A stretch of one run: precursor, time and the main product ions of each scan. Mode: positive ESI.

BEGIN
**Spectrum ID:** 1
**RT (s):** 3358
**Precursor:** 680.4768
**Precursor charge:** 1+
#m/z	Relative (%)
183.9668	9
279.2050	5
341.3014	10
369.3743	5
415.2449	4
421.5091	4
424.4778	7
426.2377	7
441.2488	22
462.3233	4
490.1461	4
493.5182	4
537.5284	9
538.5321	4
539.6513	23
543.5718	5
549.3155	3
561.6057	28
581.6495	5
583.5410	30
589.7046	5
599.5961	4
603.7292	8
606.5111	5
608.4736	5
617.6588	23
619.4355	5
620.5728	12
622.5355	12
623.6500	10
624.3375	15
635.4725	33
636.4258	8
654.7305	3
662.4508	100
663.4634	71
END

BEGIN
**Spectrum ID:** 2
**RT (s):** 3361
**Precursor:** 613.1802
#m/z	Relative (%)
149.0441	19
150.0433	5
151.0407	5
167.0542	5
221.0832	27
222.0834	19
223.0799	13
224.0810	4
239.0931	13
240.0938	8
241.0906	7
281.0502	10
282.0500	11
283.0465	9
284.0486	6
285.0088	12
286.0083	13
287.0052	14
288.0052	6
299.0605	13
300.0616	13
301.0572	12
302.0581	9
355.0683	42
356.0688	77
357.0660	95
358.0663	100
401.9826	5
402.9818	7
403.9799	10
416.0370	5
417.0325	9
418.0326	15
420.9908	5
421.9915	5
492.0512	8
END

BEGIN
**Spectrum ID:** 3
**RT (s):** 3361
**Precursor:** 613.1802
#m/z	Relative (%)
221.0095	5
222.0554	4
223.1070	3
224.0039	2
267.1194	1
268.0331	1
269.0197	1
270.0178	2
281.0928	3
282.0337	5
283.0435	5
284.0168	3
355.0649	36
356.0494	81
357.0617	99
358.0460	100
358.7982	4
371.2191	2
372.1126	5
373.0913	5
374.1524	4
416.1212	2
417.1017	1
418.1417	2
492.1493	1
579.4002	2
580.1271	13
596.1113	9
END

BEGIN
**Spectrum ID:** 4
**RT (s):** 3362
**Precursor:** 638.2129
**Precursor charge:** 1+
#m/z	Relative (%)
141.0632	4
184.0386	7
198.1624	4
199.2065	3
279.2221	3
283.3221	26
284.2492	12
285.1329	6
291.3061	3
293.1404	5
305.2881	21
307.3614	5
308.3421	7
309.3816	20
310.3345	9
311.3529	17
355.1295	39
381.4318	4
429.2311	16
478.6644	4
497.4529	6
503.2079	3
519.2297	41
525.2939	4
575.6431	12
577.4427	10
581.2637	100
582.3189	56
591.6551	4
592.7102	20
593.5232	14
602.7820	11
607.7119	3
619.6420	39
620.5812	52
621.4142	28
END

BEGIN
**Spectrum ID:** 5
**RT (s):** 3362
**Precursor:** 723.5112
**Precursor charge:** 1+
#m/z	Relative (%)
184.0519	7
185.0470	2
313.2696	1
362.2484	1
441.4529	2
451.3925	2
577.6794	7
580.8463	1
582.6292	2
599.5629	100
600.5442	1
608.5360	3
625.5916	12
642.7422	2
652.7341	1
660.6327	4
662.5897	2
663.4786	6
664.4987	45
665.5713	2
667.7399	1
677.6315	5
678.5521	5
679.6462	4
680.5955	8
687.7271	1
688.9834	3
704.6407	2
705.7008	7
706.4857	5
END

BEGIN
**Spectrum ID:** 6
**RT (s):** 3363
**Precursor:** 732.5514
#m/z	Relative (%)
183.9598	100
463.2402	2
464.3130	2
496.3859	1
591.5710	33
612.5735	1
633.5233	4
634.5470	10
714.6906	2
END

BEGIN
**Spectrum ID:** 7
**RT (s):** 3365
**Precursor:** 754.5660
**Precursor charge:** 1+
#m/z	Relative (%)
361.3096	6
362.2851	10
363.2950	6
364.2850	7
365.2806	8
366.3223	4
389.4086	2
390.3781	5
391.3802	3
392.3404	26
393.3236	39
394.3040	23
613.6042	100
614.3887	2
695.5371	3
735.6852	2
736.6510	16
END

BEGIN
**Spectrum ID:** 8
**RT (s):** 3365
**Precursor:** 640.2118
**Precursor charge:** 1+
#m/z	Relative (%)
137.0354	18
184.0714	13
193.2162	11
241.1200	11
245.2275	12
283.2708	100
284.2313	24
289.3098	37
303.1991	13
311.3542	57
312.1018	12
327.2168	25
348.2491	15
356.4163	17
358.4334	12
372.1162	19
373.2292	21
430.8110	29
464.3732	14
517.5250	21
521.1457	18
540.4698	13
561.7257	14
565.3168	16
576.5837	19
577.5535	20
579.1885	17
584.5121	26
594.6485	29
595.3867	20
598.5261	27
605.4474	14
619.8421	14
621.5145	71
622.5992	62
623.3265	14
END

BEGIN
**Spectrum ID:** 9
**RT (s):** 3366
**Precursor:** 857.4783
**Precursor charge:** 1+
#m/z	Relative (%)
194.9069	100
305.9023	5
306.9847	1
561.5382	1
663.5927	1
672.5961	7
673.6334	1
674.5688	2
769.3875	3
770.5457	4
797.5198	16
798.5715	27
838.8633	4
839.7384	7
END

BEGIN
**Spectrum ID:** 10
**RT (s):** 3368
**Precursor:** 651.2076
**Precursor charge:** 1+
#m/z	Relative (%)
147.0523	6
165.1473	6
167.0007	6
184.0573	16
201.0776	6
213.2139	6
239.3023	6
331.3064	8
340.4092	6
341.3182	35
354.3362	9
367.3913	8
369.3774	7
377.4082	9
379.3655	15
380.4482	14
381.3958	6
395.4384	10
459.3975	7
521.5021	10
539.3670	12
573.6306	10
574.6186	15
587.6670	13
588.5725	11
590.8504	6
593.7230	10
594.5455	9
595.5225	27
605.6775	16
606.6384	17
615.8024	9
616.6152	9
632.7817	27
633.6412	100
634.6084	36
END

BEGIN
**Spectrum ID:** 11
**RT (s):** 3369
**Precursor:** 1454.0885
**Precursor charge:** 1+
#m/z	Relative (%)
600.6774	4
718.6665	39
719.6454	67
720.5652	39
721.5476	4
733.6426	6
734.7688	66
735.5994	100
736.6705	49
737.6422	6
748.7463	14
749.6519	15
750.8503	1
757.5381	3
787.7711	2
803.6387	1
819.7461	9
820.7762	2
843.5719	2
845.8541	2
850.5249	4
902.8455	9
918.7937	6
919.8566	7
931.6981	5
1395.3148	5
1412.1943	3
END

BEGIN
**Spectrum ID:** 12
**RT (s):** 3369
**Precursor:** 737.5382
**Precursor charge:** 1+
#m/z	Relative (%)
98.9834	1
124.9993	7
184.0724	100
185.0760	36
186.0768	29
187.0803	3
261.1999	1
295.3233	1
520.4802	1
542.7238	1
648.7856	1
END

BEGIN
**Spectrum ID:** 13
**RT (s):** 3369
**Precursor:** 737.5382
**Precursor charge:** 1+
#m/z	Relative (%)
183.9918	100
184.9747	43
186.0068	23
187.0266	6
267.3145	2
268.1936	1
294.3408	4
295.3447	7
297.3436	2
403.1724	1
453.2278	1
466.4655	3
478.4030	1
480.4184	1
481.3894	2
497.3604	2
498.3764	2
548.5697	2
613.6050	2
639.4532	1
660.8336	1
663.9452	1
664.6017	7
674.8373	3
692.8002	2
701.6670	1
702.9653	1
719.3718	3
720.3961	2
END

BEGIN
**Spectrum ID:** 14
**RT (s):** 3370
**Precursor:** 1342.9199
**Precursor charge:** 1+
#m/z	Relative (%)
561.6851	20
624.7903	100
701.6451	38
734.5474	38
740.7081	65
750.2737	47
754.7783	57
756.7080	25
782.6025	51
808.7292	13
823.5642	44
886.0450	34
924.0511	16
951.8943	50
1004.5773	32
1026.8881	54
1039.5128	35
1048.7334	56
1055.3186	28
1057.5835	31
1062.6771	11
1081.0571	20
1086.6390	24
1113.0516	51
1151.9512	20
1203.1603	22
1222.1713	55
1233.7892	39
1307.3453	39
1326.2496	55
END

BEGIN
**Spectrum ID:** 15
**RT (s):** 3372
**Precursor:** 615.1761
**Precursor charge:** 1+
#m/z	Relative (%)
221.0694	2
222.0342	3
223.1214	4
224.0415	3
225.1176	1
267.9506	2
268.9995	2
270.0169	2
271.0174	1
281.0841	2
282.0685	3
283.0384	7
284.1134	6
285.1411	2
286.1414	2
355.1033	10
356.0829	24
357.1053	68
358.0750	100
359.0643	65
360.0689	53
372.1768	1
373.1175	4
374.2558	6
375.0652	4
376.1503	3
419.0988	2
420.0849	2
494.1533	1
581.2617	1
582.2230	17
596.8460	2
598.0778	13
END

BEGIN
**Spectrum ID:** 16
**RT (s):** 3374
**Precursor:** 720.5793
#m/z	Relative (%)
184.0389	100
185.0146	34
186.0126	14
421.3897	1
478.7021	3
479.4984	7
480.5178	4
481.4534	2
482.4469	3
552.4879	1
579.6566	19
601.6549	2
661.6014	1
675.6252	1
691.5427	1
702.7185	4
703.6141	3
END

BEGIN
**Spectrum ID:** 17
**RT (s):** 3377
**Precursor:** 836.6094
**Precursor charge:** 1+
#m/z	Relative (%)
183.9780	74
184.8127	3
524.3602	2
552.3618	1
651.5531	100
652.5226	5
653.5918	1
738.6409	1
748.5819	1
749.6285	2
775.5922	2
776.5990	23
777.5729	8
778.6055	8
817.6971	1
818.7412	2
END

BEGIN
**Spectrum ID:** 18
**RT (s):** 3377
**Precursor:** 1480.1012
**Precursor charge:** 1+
#m/z	Relative (%)
599.6073	10
697.5653	14
706.5457	18
718.5848	18
719.8619	86
720.7811	46
721.7278	33
732.7574	75
733.7417	41
735.6085	28
741.5796	12
745.7709	10
746.7625	41
747.6267	35
748.6462	36
749.6970	17
756.6956	25
757.8880	26
758.5458	7
760.8218	31
761.7440	37
762.7317	80
763.7571	100
765.6978	30
775.7012	22
778.5345	14
798.5450	10
809.7555	9
817.8087	9
844.7963	11
903.8693	29
946.7043	40
1062.9188	12
1176.8884	10
1421.4320	17
1422.1572	8
END

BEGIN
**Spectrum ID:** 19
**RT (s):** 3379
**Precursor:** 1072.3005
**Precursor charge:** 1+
#m/z	Relative (%)
221.0500	1
249.0599	3
251.1123	2
265.0729	4
267.0984	5
281.0263	19
297.1488	1
299.0955	2
325.1176	3
327.0652	1
339.1111	2
341.0934	12
345.0233	1
355.0544	64
355.9621	1
369.1517	1
371.1127	12
415.1324	1
429.1522	44
429.9100	2
445.2808	8
463.4351	1
503.1806	26
519.1899	1
577.1910	8
667.1662	1
786.2572	1
799.2723	3
815.4327	1
829.1227	1
863.7166	1
1021.1211	5
1035.6676	7
1037.2290	100
1038.5020	2
END

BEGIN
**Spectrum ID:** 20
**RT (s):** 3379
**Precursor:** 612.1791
#m/z	Relative (%)
101.1151	1
149.0442	15
151.0419	3
154.9502	1
167.0546	4
221.0833	23
222.0844	6
223.0799	11
239.0935	10
240.0948	3
241.0909	3
253.0625	1
266.9983	2
280.0151	1
281.0498	9
282.0506	3
283.0472	7
285.0082	9
286.0078	4
287.0048	9
299.0607	13
300.0605	5
301.0579	11
355.0685	64
356.0693	35
357.0661	100
375.0731	1
400.9838	2
402.9791	9
415.0360	4
416.0361	3
417.0332	14
420.9922	4
482.3144	1
491.0500	6
573.2165	1
END

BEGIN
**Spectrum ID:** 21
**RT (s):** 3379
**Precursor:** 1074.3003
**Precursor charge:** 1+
#m/z	Relative (%)
223.0061	2
266.9835	6
280.9833	8
281.9160	8
283.0667	4
341.1009	9
342.0190	4
343.0609	2
355.0986	31
356.1835	10
357.1321	19
358.3478	2
371.1638	13
372.1220	7
373.1976	2
429.1395	23
430.1365	12
431.1790	8
445.1127	9
447.1853	6
503.2274	7
504.1785	4
505.1272	13
520.3188	2
521.1882	3
577.3323	2
579.1250	10
595.6803	2
743.2855	2
801.1049	5
817.2532	2
1022.1315	2
1023.2028	3
1037.6195	8
1038.6750	24
1039.3323	100
END

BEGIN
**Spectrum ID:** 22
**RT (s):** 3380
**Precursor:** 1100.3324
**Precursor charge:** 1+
#m/z	Relative (%)
222.9428	5
267.0203	12
268.0665	7
281.0194	34
281.9560	16
297.2632	4
324.9470	8
325.9872	5
327.0279	6
341.0046	21
341.9205	24
355.0474	100
356.0922	54
371.1393	33
372.1670	13
415.1039	5
416.1774	5
429.1408	48
430.1846	33
445.0530	22
446.2021	16
490.2272	4
498.3633	7
503.1321	52
504.1813	44
519.2217	10
577.2010	13
578.2278	9
732.8430	4
800.2096	3
974.7938	3
1023.7673	4
1037.1034	7
1038.2169	56
1041.2157	4
1082.9479	6
END

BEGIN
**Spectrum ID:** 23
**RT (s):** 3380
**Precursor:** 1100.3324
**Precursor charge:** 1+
#m/z	Relative (%)
248.9046	6
250.9082	8
265.1241	3
266.9721	9
281.0698	35
285.0398	2
295.1959	2
297.0697	2
325.1353	7
327.0401	2
340.9696	21
355.0596	100
355.8535	3
369.1949	2
371.2052	23
389.1325	2
415.1766	6
429.1042	77
430.1553	2
445.1374	20
445.8282	2
498.4684	3
503.1197	52
519.2124	5
577.3132	11
593.2561	1
667.4329	1
799.1229	3
815.2904	3
1021.3644	3
1035.5293	2
1037.0933	35
1037.9944	5
1045.9620	1
1082.0182	3
1082.9916	2
END

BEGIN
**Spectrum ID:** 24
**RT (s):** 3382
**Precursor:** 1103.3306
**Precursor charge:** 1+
#m/z	Relative (%)
251.0391	7
264.9668	7
268.0391	21
281.0466	31
283.0382	21
299.0280	13
324.9986	21
341.0919	32
342.0576	19
344.1166	8
355.1878	100
356.0433	65
357.1033	26
358.3364	21
371.1016	31
372.0940	31
373.1024	9
374.2128	21
429.1283	57
430.1837	29
431.1671	76
445.1039	23
446.1886	15
447.0301	20
497.9413	7
503.1064	18
504.1561	28
505.1891	21
519.9423	7
579.1724	9
580.1029	8
593.7206	15
648.3202	12
817.2155	13
836.4404	8
1040.2283	80
END

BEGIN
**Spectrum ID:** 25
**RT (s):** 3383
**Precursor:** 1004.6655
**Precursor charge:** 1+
#m/z	Relative (%)
219.1044	24
325.2396	5
365.3285	6
384.2314	15
439.3757	5
456.2998	4
466.2849	4
494.3567	9
522.4002	3
534.3137	3
546.3296	3
550.3306	27
568.3657	10
590.3709	4
602.4019	12
616.4635	3
618.3513	6
640.3475	8
674.4164	8
696.5055	7
730.4338	9
752.5396	8
768.5278	4
778.5977	3
780.5422	5
786.5342	39
808.4723	7
820.6049	7
834.6989	14
836.4720	8
864.5311	4
890.7195	3
892.4495	13
930.5901	3
948.6353	100
986.7423	15
END

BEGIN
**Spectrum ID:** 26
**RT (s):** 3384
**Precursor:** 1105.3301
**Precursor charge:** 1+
#m/z	Relative (%)
269.0207	34
281.0535	34
282.1129	21
283.0322	22
327.1747	25
343.0542	56
344.1698	23
355.3428	20
356.2047	100
357.1578	84
358.1469	36
359.0969	36
375.1668	21
428.7067	20
430.0354	48
431.2653	26
432.7722	33
446.2977	45
448.1754	25
504.2066	21
505.3748	41
506.2145	77
508.2552	18
520.2164	30
550.3590	15
580.3127	14
598.6179	21
761.5510	16
987.7864	26
1004.6693	16
1005.7653	17
1007.0389	21
1041.7841	45
1042.4100	53
1068.9817	21
1070.7296	23
END

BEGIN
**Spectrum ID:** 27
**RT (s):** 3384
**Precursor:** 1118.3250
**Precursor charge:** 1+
#m/z	Relative (%)
264.3160	30
340.0941	12
366.2998	9
372.2005	8
393.2646	16
508.2725	8
521.1993	12
631.7565	100
632.6820	24
633.4739	15
669.2138	6
766.8011	39
769.8074	14
770.6892	18
883.1233	11
899.4388	13
946.7687	19
956.6893	6
971.3589	15
974.9524	24
1012.3741	16
1032.8860	29
1056.0818	26
1062.7253	8
1076.3440	18
1100.6560	12
1102.1260	58
1103.4355	23
END

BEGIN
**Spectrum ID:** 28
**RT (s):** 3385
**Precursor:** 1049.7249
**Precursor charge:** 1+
#m/z	Relative (%)
365.4266	2
438.2554	1
494.2836	6
498.4175	1
499.3860	3
522.5432	1
550.3434	85
551.2229	1
569.6922	1
664.5338	2
730.5831	1
741.6237	1
742.6138	2
766.9496	3
767.9050	20
768.6007	25
786.2393	1
836.6089	5
845.6884	2
877.7620	1
892.6110	3
920.8126	1
929.9912	1
948.7501	5
963.5817	2
984.8123	1
985.5193	10
986.5941	40
1004.6681	100
1005.5978	1
1013.9889	2
1031.9824	5
END

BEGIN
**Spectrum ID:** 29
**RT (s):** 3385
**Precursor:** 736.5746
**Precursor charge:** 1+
#m/z	Relative (%)
98.9839	1
124.9993	7
184.0724	100
185.0760	25
186.0768	11
294.3146	2
295.3177	3
END

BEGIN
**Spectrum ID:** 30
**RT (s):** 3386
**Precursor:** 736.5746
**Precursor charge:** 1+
#m/z	Relative (%)
183.9705	100
184.9432	30
185.9497	12
294.3318	4
295.3258	4
296.3082	2
479.3858	1
498.3574	1
END

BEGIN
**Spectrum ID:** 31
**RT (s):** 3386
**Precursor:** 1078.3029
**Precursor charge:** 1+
#m/z	Relative (%)
1043.1714	100
END

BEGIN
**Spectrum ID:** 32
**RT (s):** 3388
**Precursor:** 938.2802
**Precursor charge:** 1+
#m/z	Relative (%)
267.1177	4
281.1610	16
341.0465	13
355.0847	60
370.4044	5
371.2195	12
405.3421	4
429.0969	100
429.8352	4
445.1774	17
491.3409	3
503.2025	7
519.2777	3
564.4561	4
577.2233	8
593.1873	4
604.8376	5
651.2418	16
655.6138	4
660.4303	3
667.1873	3
677.7112	5
719.6833	5
721.6166	5
783.5956	8
798.4165	3
803.3521	3
808.5387	4
826.7852	5
839.6029	6
877.7255	8
887.3431	7
889.2612	34
903.2605	50
919.8500	6
920.5062	5
END

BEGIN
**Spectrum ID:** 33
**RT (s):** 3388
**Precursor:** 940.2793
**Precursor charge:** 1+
#m/z	Relative (%)
206.0076	10
250.9809	15
282.2667	5
284.9730	5
325.9645	7
326.8016	9
341.2045	10
355.0544	24
356.2249	25
357.1411	29
358.3889	8
371.1006	12
429.1200	100
430.1208	33
431.3868	50
436.2344	12
445.1931	15
447.0284	24
504.9939	13
519.4486	11
575.9338	5
579.1596	11
612.5028	7
656.3359	26
782.6757	16
819.6072	14
879.8121	12
881.1317	7
882.8901	11
891.1975	77
905.2147	51
905.9839	5
908.5862	3
922.0333	11
922.9694	48
END

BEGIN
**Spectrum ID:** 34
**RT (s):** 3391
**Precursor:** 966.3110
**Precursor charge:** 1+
#m/z	Relative (%)
244.2113	2
249.0044	1
251.0204	3
265.0530	2
266.9770	3
269.1686	2
281.0942	20
314.2117	1
325.2230	2
341.0934	11
355.1265	63
355.9945	2
358.9952	2
369.2184	1
371.1497	16
373.3015	1
415.1181	2
429.0957	100
445.2923	25
503.2827	11
519.1882	2
577.3887	4
593.3469	2
651.3807	3
652.8195	2
686.2589	1
763.7793	1
847.7107	2
888.7767	10
889.4252	29
893.9325	1
903.3397	9
906.8860	2
922.9388	2
930.6705	2
948.0449	5
END

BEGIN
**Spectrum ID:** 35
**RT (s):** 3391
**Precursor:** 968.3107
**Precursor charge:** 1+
#m/z	Relative (%)
267.1927	19
281.1168	20
281.9515	13
283.0985	11
297.0513	8
300.9699	6
325.0629	9
341.0574	61
342.0844	31
343.2507	15
355.1754	89
356.2482	52
357.1960	81
371.2893	11
372.1893	29
373.0363	15
388.2985	7
429.1674	100
430.1435	53
431.2184	86
445.2010	24
446.2051	8
447.3157	21
502.8602	8
505.3717	6
519.2517	6
520.1692	25
556.6503	12
578.1716	7
595.2693	14
822.1370	7
866.8032	7
891.0269	32
905.4561	32
907.9691	7
950.2555	18
END

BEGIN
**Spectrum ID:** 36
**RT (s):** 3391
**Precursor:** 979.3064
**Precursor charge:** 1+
#m/z	Relative (%)
216.0273	21
298.1255	51
304.0270	49
305.3213	25
353.1666	9
356.1443	17
361.1756	25
631.7086	11
640.6355	23
645.7576	21
683.8098	45
723.6631	13
761.7244	6
797.8253	43
816.8037	9
838.4768	27
847.0331	100
858.7537	18
863.8762	27
897.7927	38
904.7389	12
906.8613	46
907.9576	41
918.7135	85
960.8875	51
961.7079	52
END

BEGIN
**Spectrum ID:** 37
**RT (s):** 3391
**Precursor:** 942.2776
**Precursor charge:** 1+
#m/z	Relative (%)
267.0419	31
267.9525	14
282.2316	23
284.0027	12
340.9875	6
343.2107	8
355.0909	8
357.2448	22
358.1218	57
359.0615	6
417.0846	7
429.2628	38
430.2047	17
431.1375	61
432.1395	76
433.0367	13
445.1818	19
447.0474	19
495.5596	12
503.2778	5
518.7448	6
521.0165	9
579.3601	14
581.2759	15
616.6224	10
653.3140	7
674.4684	15
684.3776	15
708.4415	11
819.5278	38
853.9768	14
859.8514	6
884.5454	8
893.3076	100
907.3846	61
924.5095	10
END

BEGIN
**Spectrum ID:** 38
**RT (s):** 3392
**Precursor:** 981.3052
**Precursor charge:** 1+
#m/z	Relative (%)
221.0651	18
233.2579	7
272.2232	15
283.2089	20
324.2032	20
341.1176	65
369.0262	15
371.2629	13
429.1913	13
430.2020	24
504.1825	29
577.8768	10
596.4513	11
640.0751	28
641.0421	14
711.5995	17
732.5852	23
757.5979	27
796.6576	22
800.9777	12
808.8512	28
819.7484	9
835.6410	39
841.8821	44
864.6437	28
892.8046	26
893.8082	27
909.3025	34
921.6388	22
962.8303	100
END

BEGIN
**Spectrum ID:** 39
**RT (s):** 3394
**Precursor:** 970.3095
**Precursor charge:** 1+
#m/z	Relative (%)
266.0858	21
281.0352	17
283.0927	22
324.9780	17
341.1694	41
344.9301	27
355.1809	78
356.0545	22
356.9645	37
358.1012	60
359.0173	21
372.2567	28
373.1439	27
429.1517	24
430.0482	39
431.1573	100
432.1707	42
433.1960	75
506.2956	28
521.1111	21
609.3395	29
653.0635	33
654.5326	16
688.6079	26
773.7001	19
786.8922	27
808.6176	23
814.8566	17
817.9132	25
869.9692	42
871.8098	23
893.2506	61
907.1421	89
938.2980	21
951.8553	68
953.0376	17
END

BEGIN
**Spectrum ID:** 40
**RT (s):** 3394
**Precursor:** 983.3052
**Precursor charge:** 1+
#m/z	Relative (%)
266.9406	11
283.0930	100
302.1095	47
346.2307	19
378.1207	43
429.0309	14
430.0753	44
505.3075	19
575.7182	47
628.1306	25
647.5831	33
648.7676	27
726.7017	43
744.7242	17
834.6851	46
924.0059	17
940.1040	33
951.5486	15
965.0453	26
966.0262	40
967.2264	45
END

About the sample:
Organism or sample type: Mus musculus
Mass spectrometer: LTQ Orbitrap Velos Pro
Material: lung
Method: lipidomics LC-MS/MS positive mode, LTQ Orbitrap Velos Pro
Time: 2 days
Data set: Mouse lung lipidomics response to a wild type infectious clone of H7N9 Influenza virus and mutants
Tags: omics, lipidomics, H7N9
MassIVE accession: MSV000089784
